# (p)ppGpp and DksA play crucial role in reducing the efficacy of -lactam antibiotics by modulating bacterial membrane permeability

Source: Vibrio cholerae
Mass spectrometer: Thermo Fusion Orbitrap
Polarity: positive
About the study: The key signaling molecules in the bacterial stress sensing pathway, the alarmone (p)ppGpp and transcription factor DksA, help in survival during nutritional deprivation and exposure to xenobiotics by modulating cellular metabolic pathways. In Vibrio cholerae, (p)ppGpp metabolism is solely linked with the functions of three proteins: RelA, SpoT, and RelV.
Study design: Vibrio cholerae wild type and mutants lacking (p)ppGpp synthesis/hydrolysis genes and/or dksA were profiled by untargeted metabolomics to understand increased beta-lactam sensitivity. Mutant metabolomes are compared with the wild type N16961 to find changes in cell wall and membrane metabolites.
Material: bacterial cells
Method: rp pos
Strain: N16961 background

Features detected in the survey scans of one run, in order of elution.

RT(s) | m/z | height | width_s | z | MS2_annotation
522 | 423.2354 | 3.7e5 | 5 | - |
522 | 132.9583 | 2.9e5 | 175 | 1 |
522 | 275.0802 | 2.2e5 | 7 | - |
522 | 135.0653 | 2.1e5 | 7 | - |
522 | 291.0526 | 1.4e5 | 7 | - |
522 | 229.0837 | 1.2e5 | 7 | - |
522 | 259.1027 | 6.6e4 | 7 | - |
524 | 211.1330 | 2.3e6 | 7 | 1 | C12H19O3+
524 | 233.1150 | 1.4e6 | 7 | 1 | C12H18NaO3+
526 | 271.0941 | 2.0e5 | 7 | 1 |
526 | 249.1122 | 1.2e5 | 7 | - | C14H17O4+
526 | 266.1387 | 8.4e4 | 7 | - | C14H20NO4+
528 | 257.1359 | 1.5e5 | 7 | - |
528 | 252.1806 | 5.9e4 | 7 | - |
528 | 235.1540 | 5.8e4 | 7 | - |
529 | 150.9689 | 1.1e5 | 120 | - |
529 | 261.1097 | 7.0e4 | 7 | - |
531 | 164.9845 | 1.3e5 | 159 | 1 |
531 | 183.0992 | 6.2e4 | 9 | - |
533 | 117.0911 | 1.4e5 | 28 | 1 |
533 | 237.1097 | 1.2e5 | 7 | - |
533 | 118.9791 | 9.2e4 | 168 | - |
533 | 211.1693 | 8.9e4 | 11 | 1 | C13H23O2+
533 | 219.0991 | 5.7e4 | 7 | - |
535 | 246.2429 | 3.6e6 | 7 | 1 | C14H32NO2+
535 | 290.2690 | 4.4e5 | 5 | 1 | C16H36NO3+
535 | 116.9860 | 3.8e5 | 97 | - |
535 | 304.2483 | 1.1e5 | 9 | 1 | C16H34NO4+
535 | 244.2271 | 7.4e4 | 5 | - |
536 | 227.1254 | 1.7e5 | 7 | 1 |
536 | 233.1512 | 1.4e5 | 11 | - |
536 | 205.1435 | 5.7e4 | 5 | - |
536 | 750.1883 | 5.5e4 | 7 | - |
538 | 202.2165 | 1.3e5 | 5 | - |
540 | 239.1983 | 7.6e5 | 291 | 1 |
542 | 275.0890 | 5.9e4 | 5 | - |
542 | 167.1067 | 5.4e4 | 23 | - |
542 | 203.1067 | 5.3e4 | 11 | - |
544 | 211.1329 | 8.9e4 | 21 | - | C12H19O3+
547 | 193.1587 | 2.7e5 | 7 | 1 |
547 | 233.1511 | 2.1e5 | 7 | 1 |
547 | 351.2490 | 1.1e5 | 9 | 1 |
547 | 301.1410 | 5.5e4 | 41 | 1 |
549 | 245.0785 | 8.9e5 | 7 | 1 |
549 | 297.2400 | 3.3e5 | 197 | 1 | C16H34NaO3+
549 | 223.0965 | 3.1e5 | 7 | - |
549 | 177.0546 | 2.8e5 | 5 | - |
549 | 283.2244 | 1.8e5 | 183 | - | C15H32NaO3+
549 | 149.0233 | 9.1e4 | 9 | - |
549 | 97.1013 | 5.7e4 | 21 | - |
551 | 213.1461 | 1.3e5 | 7 | - |
552 | 268.1544 | 6.4e5 | 7 | 1 |
552 | 273.1097 | 4.8e5 | 7 | 1 |
552 | 244.1907 | 1.2e5 | 7 | - | C13H26NO3+
552 | 191.1066 | 9.6e4 | 11 | - |
552 | 213.0887 | 7.4e4 | 12 | - |
552 | 136.0734 | 5.8e4 | 44 | - |
554 | 228.1959 | 1.2e6 | 7 | 1 | C13H26NO2+
554 | 282.2040 | 7.4e5 | 7 | 1 |
554 | 274.2014 | 7.2e5 | 7 | - | C14H28NO4+
554 | 250.1777 | 2.3e5 | 5 | - |
554 | 301.1047 | 1.2e5 | 7 | - |
554 | 197.1536 | 6.6e4 | 16 | - |
554 | 215.1254 | 6.6e4 | 128 | - |
554 | 219.1355 | 6.0e4 | 14 | - |
556 | 255.1592 | 9.2e5 | 7 | 1 | C14H23O4+
556 | 277.1411 | 8.4e5 | 7 | - | C14H22NaO4+
556 | 162.0762 | 4.6e5 | 232 | 1 | C6H12NO4+
556 | 272.1857 | 4.3e5 | 7 | - | C14H26NO4+
556 | 79.0214 | 1.6e5 | 329 | - |
556 | 482.3242 | 9.2e4 | 25 | 1 |
558 | 158.1541 | 1.1e6 | 7 | 1 | C9H20NO+
558 | 409.1623 | 1.0e6 | 5 | 1 |
558 | 387.1803 | 5.7e5 | 5 | 1 | C22H27O6+
558 | 180.1359 | 2.7e5 | 7 | - |
558 | 247.1304 | 2.0e5 | 7 | 1 | C13H20NaO3+
558 | 195.1379 | 1.1e5 | 9 | 1 |
558 | 193.1199 | 1.1e5 | 7 | - |
558 | 171.1380 | 9.6e4 | 9 | 1 |
558 | 242.1751 | 7.2e4 | 7 | - |
558 | 253.0836 | 6.5e4 | 7 | - |
558 | 179.1431 | 5.4e4 | 9 | - |
559 | 404.2069 | 9.9e5 | 5 | - | C22H30NO6+
559 | 548.2491 | 1.4e5 | 7 | - |
559 | 217.1199 | 5.6e4 | 7 | - |
559 | 223.1330 | 5.6e4 | 7 | - |
561 | 133.0346 | 2.0e5 | 255 | - |
561 | 321.1309 | 7.3e4 | 11 | - |
563 | 274.2742 | 3.3e7 | 5 | 1 |
563 | 318.3004 | 4.0e6 | 5 | 1 |
563 | 296.2560 | 3.1e5 | 5 | - |
563 | 235.1693 | 1.5e5 | 9 | - | C15H23O2+
563 | 179.1067 | 9.2e4 | 7 | - |
563 | 289.1410 | 5.9e4 | 5 | - |
565 | 223.1693 | 8.6e4 | 14 | - |
565 | 244.2635 | 7.8e4 | 7 | - |
566 | 376.2597 | 3.8e7 | 7 | 1 | C21H34N3O3+
566 | 398.2416 | 1.6e7 | 7 | 1 |
566 | 393.2863 | 1.4e7 | 7 | 1 |
566 | 773.4938 | 7.5e6 | 7 | - |
566 | 768.5382 | 3.8e6 | 7 | - |
566 | 290.2691 | 2.4e6 | 5 | 1 | C16H36NO3+
566 | 537.3283 | 4.9e5 | 9 | 1 |
566 | 421.3173 | 4.9e5 | 9 | 1 |
566 | 449.3487 | 4.4e5 | 9 | 1 |
566 | 476.1843 | 4.3e5 | 7 | - |
566 | 460.2119 | 3.4e5 | 7 | - |
566 | 444.2343 | 2.7e5 | 7 | - |
566 | 455.3018 | 1.9e5 | 7 | - |
566 | 463.3279 | 1.3e5 | 9 | - |
566 | 465.3073 | 7.0e4 | 5 | - |
566 | 225.1486 | 6.0e4 | 19 | - |
568 | 230.2480 | 2.0e6 | 7 | 1 |
568 | 225.1962 | 6.6e4 | 10 | - |
570 | 241.1411 | 9.9e5 | 7 | - | C11H22NaO4+
570 | 437.1935 | 5.1e5 | 7 | - |
570 | 415.2116 | 4.1e5 | 7 | - |
570 | 251.1278 | 4.1e5 | 5 | - | C14H19O4+
570 | 219.1591 | 3.6e5 | 7 | - | C11H23O4+
570 | 273.1097 | 3.2e5 | 5 | - | C14H18NaO4+
570 | 432.2381 | 2.9e5 | 7 | - |
570 | 186.2216 | 8.0e4 | 9 | - |
570 | 173.1536 | 6.4e4 | 5 | - |
572 | 583.2551 | 5.0e5 | 7 | 1 |
572 | 311.1853 | 4.4e5 | 5 | - |
572 | 333.1672 | 3.1e5 | 5 | - |
572 | 449.1489 | 1.8e5 | 5 | - |
572 | 277.1799 | 1.5e5 | 9 | 1 | C17H25O3+
572 | 415.3167 | 9.2e4 | 7 | - |
572 | 452.2772 | 7.1e4 | 9 | - |
572 | 471.1309 | 6.6e4 | 7 | - |
572 | 605.2371 | 6.3e4 | 7 | - |
573 | 317.1723 | 3.4e5 | 7 | 1 |
573 | 217.1222 | 8.0e4 | 9 | - |
573 | 175.1118 | 6.7e4 | 9 | - |
575 | 288.2897 | 3.0e5 | 11 | 1 |
575 | 295.1905 | 2.8e5 | 5 | - | C17H27O4+
575 | 286.3105 | 9.3e4 | 7 | - |
575 | 201.1250 | 7.0e4 | 12 | - |
577 | 304.3001 | 5.3e6 | 7 | - | C21H38N [M]+
577 | 170.0965 | 6.0e4 | 9 | - |
577 | 201.1275 | 5.9e4 | 5 | - |
577 | 271.1305 | 5.5e4 | 14 | - |
581 | 432.2384 | 5.0e6 | 7 | 1 |
581 | 437.1937 | 4.6e6 | 7 | 1 |
581 | 415.2118 | 3.8e6 | 7 | 1 |
581 | 846.4422 | 1.3e6 | 5 | 1 |
581 | 851.3975 | 7.4e5 | 7 | 1 |
581 | 576.2803 | 5.8e5 | 7 | 1 | C30H42NO10+
581 | 149.0962 | 5.2e5 | 7 | 1 |
581 | 249.1850 | 3.1e5 | 7 | - | C16H25O2+
581 | 494.2538 | 2.7e5 | 7 | 1 | C29H36NO6+
581 | 460.2694 | 2.5e5 | 7 | 1 | C26H38NO6+
581 | 453.1674 | 1.6e5 | 7 | 1 |
581 | 181.1587 | 1.5e5 | 7 | - |
581 | 499.1641 | 1.2e5 | 7 | - |
581 | 502.2800 | 1.2e5 | 7 | 1 |
581 | 515.1364 | 1.1e5 | 7 | - |
581 | 488.3008 | 9.0e4 | 7 | - |
581 | 119.0856 | 8.0e4 | 7 | - |
581 | 548.2854 | 7.0e4 | 7 | - |
581 | 203.1406 | 6.8e4 | 7 | - |
581 | 281.1385 | 6.6e4 | 7 | - |
581 | 397.2010 | 5.3e4 | 7 | - |
581 | 504.2593 | 5.3e4 | 7 | - |
582 | 195.1015 | 1.6e5 | 7 | - |
582 | 452.2771 | 7.6e4 | 9 | - |
584 | 293.1747 | 2.5e5 | 5 | - | C17H25O4+
584 | 239.1617 | 2.4e5 | 12 | 1 |
584 | 315.1565 | 2.0e5 | 5 | - |
584 | 233.1536 | 1.6e5 | 7 | - |
584 | 412.3209 | 1.3e5 | 5 | - |
584 | 101.0033 | 8.0e4 | 62 | - |
584 | 273.1097 | 7.0e4 | 7 | - |
586 | 302.3054 | 2.7e7 | 7 | 1 |
586 | 346.3317 | 2.1e6 | 5 | 1 |
586 | 369.3111 | 5.3e5 | 7 | 1 | C21H41N2O3+
586 | 244.2271 | 6.0e4 | 5 | - |
588 | 738.5045 | 2.5e5 | 41 | 1 | C39H74NO8P [M+Na]+
588 | 256.2999 | 1.3e5 | 7 | - |
588 | 377.7384 | 9.5e4 | 41 | 2 |
588 | 228.1958 | 8.2e4 | 9 | - |
588 | 272.2948 | 8.0e4 | 5 | - |
589 | 716.5226 | 2.5e6 | 46 | 1 | PE 34:2, C39H74NO8P [M+H]+
589 | 343.2956 | 8.9e5 | 5 | 1 | Lauramidopropyl betaine, C19H38N2O3 [M+H]+
589 | 179.1431 | 3.1e5 | 7 | 1 | C12H19O+
589 | 414.2364 | 3.0e5 | 5 | - |
589 | 454.2929 | 5.5e4 | 7 | - |
591 | 221.1537 | 5.4e4 | 28 | - |
593 | 243.1355 | 7.3e4 | 7 | - |
595 | 199.1693 | 5.5e5 | 7 | 1 | C12H23O2+
595 | 221.1512 | 4.0e5 | 9 | 1 |
595 | 261.1460 | 2.0e5 | 7 | - |
595 | 181.1587 | 1.6e5 | 7 | - |
595 | 706.5018 | 1.3e5 | 30 | 1 | C37H73NO9P+
595 | 398.2303 | 7.7e4 | 11 | - |
596 | 332.3313 | 2.1e6 | 5 | 1 | C23H42N [M]+
596 | 316.3210 | 5.8e5 | 7 | 1 | C19H42NO2+
596 | 203.1431 | 4.4e5 | 9 | 1 | C14H19O+
596 | 251.1644 | 2.3e5 | 7 | - | C15H23O3+
596 | 225.1250 | 1.3e5 | 9 | - |
596 | 287.2006 | 6.8e4 | 12 | - |
596 | 265.1772 | 6.6e4 | 9 | - |
598 | 512.5039 | 2.9e6 | 28 | 1 | C32H66NO3+
598 | 215.1407 | 1.6e5 | 12 | - |
598 | 301.1774 | 1.5e5 | 7 | - |
598 | 299.1617 | 8.6e4 | 9 | - |
598 | 717.4678 | 8.1e4 | 39 | - |
598 | 272.2948 | 5.7e4 | 7 | - |
600 | 277.1799 | 3.9e5 | 9 | - | C17H25O3+
600 | 584.4733 | 8.1e4 | 9 | 1 |
600 | 545.4024 | 7.9e4 | 9 | 1 |
600 | 369.2976 | 7.6e4 | 9 | - |
600 | 628.4993 | 6.7e4 | 9 | 1 |
600 | 589.4285 | 6.2e4 | 7 | 1 |
602 | 235.1693 | 6.9e5 | 7 | 1 | C15H23O2+
602 | 193.1587 | 5.0e5 | 12 | 1 | C13H21O+
602 | 326.3782 | 2.1e5 | 5 | - |
602 | 457.3500 | 1.3e5 | 9 | 1 |
602 | 354.3368 | 1.2e5 | 7 | - |
602 | 501.3762 | 1.1e5 | 11 | 1 |
602 | 413.3238 | 1.0e5 | 9 | - |
602 | 540.4471 | 9.3e4 | 9 | 1 |
602 | 496.4209 | 8.9e4 | 11 | 1 |
602 | 452.3947 | 6.6e4 | 9 | - |
602 | 442.2566 | 5.8e4 | 7 | - |
602 | 391.3419 | 5.2e4 | 9 | - |
605 | 330.3368 | 4.7e7 | 7 | 1 | C20H44NO2+
605 | 374.3630 | 3.6e6 | 5 | 1 |
605 | 424.2459 | 4.9e5 | 11 | 1 | LPE 14:1, C19H38NO7P [M+H]+
605 | 712.4886 | 4.5e5 | 46 | 1 |
605 | 743.4832 | 3.7e5 | 46 | 1 | C38H73O10P [M+Na]+
605 | 721.5013 | 3.1e5 | 48 | 1 | C38H73O10P [M+H]+
605 | 740.5201 | 2.4e5 | 35 | 1 |
605 | 249.1849 | 1.7e5 | 7 | - |
605 | 577.5196 | 1.7e5 | 44 | - | C37H69O4+
605 | 523.4720 | 1.4e5 | 79 | 1 | C33H63O4+
605 | 688.4915 | 1.4e5 | 35 | 1 |
605 | 749.5339 | 9.9e4 | 42 | 1 |
605 | 316.3090 | 6.1e4 | 9 | - |
607 | 718.5383 | 3.0e6 | 40 | 1 | PE 34:1, C39H76NO8P [M+H]+
607 | 747.5169 | 2.7e5 | 44 | 1 | C40H76O10P+
607 | 769.4989 | 2.7e5 | 44 | 1 | C40H75O10P [M+Na]+
607 | 771.5157 | 9.6e4 | 46 | 1 |
607 | 337.2350 | 7.5e4 | 7 | - |
609 | 286.3105 | 2.7e6 | 5 | 1 |
609 | 200.2009 | 6.6e5 | 7 | 1 |
609 | 284.3312 | 3.6e5 | 7 | 1 | C19H42N+
609 | 298.3104 | 1.5e5 | 12 | 1 |
609 | 378.7464 | 9.1e4 | 40 | 2 |
611 | 242.2842 | 6.9e5 | 5 | - | C16H36N+
611 | 372.3472 | 3.8e5 | 7 | 1 |
611 | 298.2741 | 3.3e5 | 7 | - | C18H36NO2+
611 | 550.4465 | 3.0e5 | 7 | - | C33H60NO5+
611 | 738.5279 | 2.4e5 | 42 | 1 | PG 32:1, C38H73O10P [M+NH4]+
611 | 267.1719 | 2.1e5 | 5 | - |
611 | 468.2721 | 1.8e5 | 7 | - |
611 | 394.3293 | 8.1e4 | 7 | - |
611 | 270.3155 | 7.4e4 | 7 | - |
611 | 766.5601 | 6.7e4 | 42 | 1 |
611 | 191.1430 | 6.4e4 | 9 | - |
611 | 256.2999 | 6.3e4 | 5 | - |
611 | 578.5226 | 6.0e4 | 46 | - |
611 | 299.3058 | 5.7e4 | 5 | - |
612 | 356.3524 | 4.7e6 | 7 | 1 |
612 | 304.2999 | 4.6e5 | 9 | 1 |
612 | 575.5033 | 3.8e5 | 44 | 1 |
612 | 692.5133 | 3.7e5 | 32 | - |
612 | 400.3785 | 3.2e5 | 7 | 1 | C24H50NO3+
612 | 764.5433 | 2.0e5 | 37 | 1 | PG 34:2, C40H75O10P [M+NH4]+
612 | 311.1263 | 1.0e5 | 7 | - |
612 | 324.2170 | 6.2e4 | 7 | - |
612 | 721.5473 | 5.6e4 | 42 | - |
614 | 279.1592 | 1.8e6 | 9 | 1 |
614 | 301.1411 | 1.7e6 | 7 | 1 |
614 | 149.0233 | 2.5e5 | 7 | - |
614 | 205.0859 | 2.1e5 | 7 | - |
614 | 74.0966 | 1.2e5 | 210 | - |
614 | 388.3421 | 1.1e5 | 7 | 1 |
614 | 372.2745 | 6.6e4 | 5 | - |
614 | 372.7168 | 6.5e4 | 48 | - |
614 | 163.0390 | 5.9e4 | 7 | - |
616 | 344.3161 | 1.6e6 | 7 | 1 |
616 | 312.3261 | 2.5e5 | 7 | 1 | C20H42NO+
616 | 367.2819 | 2.2e5 | 7 | 1 |
616 | 307.2269 | 7.4e4 | 9 | - |
618 | 371.3269 | 3.7e5 | 7 | - | Myristamidopropyl betaine, C21H43N2O3 [M]+
618 | 272.2221 | 3.2e5 | 7 | - |
618 | 321.1496 | 8.4e4 | 9 | 1 |
618 | 271.2268 | 7.2e4 | 12 | 1 |
618 | 293.2085 | 6.3e4 | 9 | - |
618 | 343.1315 | 5.7e4 | 9 | - |
619 | 364.7305 | 1.7e5 | 44 | 2 |
619 | 356.7418 | 7.5e4 | 44 | - |
619 | 270.2792 | 5.7e4 | 7 | - |
621 | 271.1694 | 1.8e5 | 7 | - |
621 | 256.2999 | 9.2e4 | 9 | - |
623 | 426.2621 | 5.3e6 | 7 | 1 |
623 | 448.2431 | 2.7e5 | 5 | 1 |
623 | 285.2422 | 2.4e5 | 7 | 1 |
623 | 704.4864 | 5.6e4 | 18 | 1 |
623 | 522.5971 | 5.3e4 | 41 | 1 |
625 | 358.3677 | 2.1e7 | 5 | 1 | C22H48NO2+
625 | 690.5069 | 7.0e6 | 37 | 1 |
625 | 402.3949 | 2.0e6 | 5 | 1 |
626 | 676.4922 | 7.7e4 | 28 | 1 |
626 | 221.1902 | 6.8e4 | 7 | - |
628 | 651.5673 | 1.8e5 | 23 | 1 | C39H75N2O5+
628 | 293.1748 | 1.1e5 | 7 | - |
628 | 315.1567 | 1.0e5 | 7 | - |
628 | 359.7089 | 6.5e4 | 34 | - |
630 | 314.3418 | 6.1e5 | 7 | 1 |
630 | 205.1587 | 5.7e5 | 7 | 1 | C14H21O+
630 | 123.0805 | 1.2e5 | 5 | - |
630 | 354.4095 | 8.2e4 | 9 | - |
630 | 328.3210 | 6.6e4 | 7 | - |
630 | 466.5347 | 6.0e4 | 21 | 1 |
632 | 452.2773 | 1.2e7 | 9 | 1 | LPE 16:1, C21H42NO7P [M+H]+
632 | 384.3473 | 1.7e6 | 11 | 1 | C23H46NO3+
632 | 270.3155 | 1.1e6 | 7 | 1 | C18H40N+
632 | 338.3418 | 5.1e5 | 11 | 1 | C22H44NO+
632 | 474.2591 | 4.8e5 | 7 | 1 | C21H42NO7P [M+Na]+
632 | 406.3292 | 4.2e5 | 11 | 1 |
632 | 298.3468 | 1.5e5 | 7 | - | C20H44N+
632 | 903.5468 | 7.8e4 | 5 | 1 |
632 | 245.6157 | 7.5e4 | 7 | - |
632 | 577.3574 | 5.6e4 | 7 | 2 |
633 | 311.2581 | 3.5e5 | 9 | 1 | C19H35O3+
635 | 486.3790 | 2.1e6 | 5 | 1 | C27H52NO6+
635 | 483.2718 | 1.8e5 | 7 | 1 | C22H43O9P [M+H]+
635 | 465.2611 | 1.3e5 | 7 | - |
635 | 505.2536 | 1.2e5 | 7 | 1 |
635 | 416.3736 | 9.4e4 | 7 | - |
635 | 335.1652 | 8.0e4 | 11 | 1 |
635 | 286.3105 | 6.9e4 | 5 | - |
637 | 372.3473 | 1.1e6 | 7 | 1 |
637 | 543.4005 | 8.7e5 | 5 | 1 | C29H55N2O7+
637 | 686.4728 | 5.9e5 | 32 | 1 | C35H70NO8P [M+Na]+
637 | 309.2036 | 2.1e5 | 7 | 1 |
637 | 287.2217 | 6.5e4 | 7 | - |
639 | 284.2948 | 1.4e5 | 7 | 1 |
641 | 293.2087 | 9.5e4 | 7 | - |
642 | 664.4913 | 2.0e7 | 28 | 1 | PE 30:0, C35H70NO8P [M+H]+
642 | 259.2056 | 1.3e5 | 7 | - |
642 | 683.4646 | 7.6e4 | 25 | 2 |
642 | 423.2411 | 7.1e4 | 7 | - |
642 | 272.2584 | 6.0e4 | 5 | - |
644 | 381.2976 | 1.0e6 | 7 | 1 |
644 | 341.3051 | 6.6e5 | 7 | 1 | C21H41O3+
644 | 351.7229 | 3.7e5 | 30 | 2 |
644 | 359.3156 | 2.5e5 | 7 | 1 | C21H43O4+
644 | 455.3342 | 1.4e5 | 7 | 1 |
644 | 415.3417 | 6.4e4 | 9 | 1 |
644 | 443.2679 | 6.2e4 | 5 | - |
644 | 450.3788 | 5.3e4 | 9 | - |
646 | 364.2612 | 5.1e5 | 7 | 1 |
646 | 399.3581 | 2.5e5 | 5 | - |
646 | 228.2322 | 1.1e5 | 7 | - | C14H30NO+
646 | 359.7471 | 9.2e4 | 32 | 2 |
646 | 321.2399 | 7.8e4 | 13 | 1 |
646 | 702.5073 | 7.3e4 | 25 | 1 |
648 | 693.5261 | 6.8e5 | 36 | 1 |
648 | 299.2581 | 1.2e5 | 13 | 1 | C18H35O3+
648 | 371.2581 | 7.0e4 | 7 | - |
648 | 303.2319 | 6.1e4 | 18 | - |
648 | 714.5058 | 5.4e4 | 44 | - |
649 | 662.4759 | 1.7e6 | 16 | 1 |
649 | 684.4566 | 6.0e4 | 14 | 1 |
651 | 283.2632 | 1.3e5 | 11 | 1 |
651 | 200.2009 | 5.8e4 | 7 | - |
653 | 456.4412 | 1.1e6 | 9 | 1 | C28H58NO3+
653 | 730.5378 | 6.2e5 | 21 | 1 | PE 35:2, C40H76NO8P [M+H]+
653 | 463.3029 | 7.7e4 | 9 | 1 |
653 | 313.2737 | 7.0e4 | 16 | 1 |
653 | 419.2769 | 5.6e4 | 7 | - |
655 | 454.2930 | 1.5e6 | 7 | 1 | LPE 16:0, C21H44NO7P [M+H]+
655 | 590.4263 | 9.6e4 | 9 | 1 |
655 | 349.1809 | 8.9e4 | 12 | 1 |
655 | 634.4526 | 8.8e4 | 9 | 1 |
655 | 546.4001 | 8.7e4 | 9 | 1 |
655 | 551.3554 | 6.9e4 | 9 | 1 |
655 | 507.3292 | 6.9e4 | 9 | 1 |
655 | 502.3739 | 6.3e4 | 9 | - |
655 | 678.4799 | 6.1e4 | 7 | 1 |
655 | 595.3818 | 6.1e4 | 7 | 1 |
655 | 639.4082 | 6.1e4 | 7 | 1 |
657 | 716.5224 | 2.0e6 | 23 | - | PE 34:2, C39H74NO8P [M+H]+
657 | 549.4878 | 9.8e5 | 25 | 1 | C35H65O4+
657 | 325.2350 | 8.5e5 | 5 | - |
657 | 738.5279 | 3.4e5 | 14 | 1 | PG 32:1, C38H73O10P [M+NH4]+
657 | 303.2530 | 2.0e5 | 5 | - |
657 | 558.4368 | 1.3e5 | 5 | - |
657 | 261.2213 | 8.7e4 | 12 | 1 |
657 | 285.2425 | 8.2e4 | 7 | - |
657 | 738.5051 | 6.4e4 | 18 | 1 |
658 | 743.4832 | 4.0e5 | 18 | 1 | C38H73O10P [M+Na]+
658 | 721.5012 | 3.5e5 | 18 | 1 | C38H73O10P [M+H]+
658 | 515.4130 | 2.1e5 | 23 | 1 |
658 | 310.3105 | 9.3e4 | 9 | - |
660 | 532.4395 | 3.1e5 | 21 | 1 |
